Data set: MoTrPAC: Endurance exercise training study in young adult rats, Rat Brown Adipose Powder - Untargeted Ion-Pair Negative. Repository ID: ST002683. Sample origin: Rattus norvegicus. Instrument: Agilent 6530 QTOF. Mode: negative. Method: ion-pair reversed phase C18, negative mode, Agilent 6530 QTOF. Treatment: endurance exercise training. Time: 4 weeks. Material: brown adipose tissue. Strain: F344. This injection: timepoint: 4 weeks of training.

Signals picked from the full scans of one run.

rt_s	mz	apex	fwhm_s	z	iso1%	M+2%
132	450.192	2.7e3	4	-	-	-
132	886.321	2.6e3	6	-	-	-
132	598.136	2.5e3	10	-	-	-
132	399.098	2.4e3	7	-	-	-
133	480.203	1.3e4	7	1	26	-
133	486.221	1.1e4	7	1	20	-
133	304.103	1.0e4	13	1	17	-
133	436.242	9.8e3	7	1	25	-
133	430.223	9.8e3	7	-	-	-
133	530.191	8.1e3	8	1	29	-
133	354.084	6.5e3	11	1	28	-
133	498.175	6.5e3	7	1	36	50
133	448.196	6.0e3	7	-	-	-
133	427.102	5.5e3	9	1	31	46
133	589.318	4.0e3	6	-	-	-
133	580.170	3.7e3	9	-	-	-
133	342.173	3.4e3	7	-	-	-
133	492.240	3.2e3	6	-	-	-
133	520.156	2.7e3	5	-	-	-
133	507.165	2.5e3	8	-	-	-
133	453.192	2.3e3	5	-	-	-
134	491.133	5.4e3	12	-	-	-
134	451.163	4.1e3	8	-	-	-
134	469.136	3.9e3	8	1	39	49
134	398.062	3.9e3	12	-	-	-
134	457.180	3.3e3	13	-	-	-
134	467.046	2.9e3	12	-	-	-
134	586.181	2.9e3	7	-	-	-
134	386.106	2.8e3	13	-	-	-
134	551.139	2.7e3	12	-	-	-
134	501.143	2.5e3	8	-	-	-
134	519.123	2.3e3	10	-	-	-
135	250.952	2.9e3	7	-	-	-
135	497.150	2.5e3	11	-	-	-
135	620.120	2.4e3	12	-	-	-
136	480.066	2.3e3	11	-	-	-
137	325.042	8.4e3	12	1	21	-
137	326.988	3.7e3	7	-	-	-
137	380.090	3.7e3	12	-	-	-
137	236.003	2.9e3	13	-	-	-
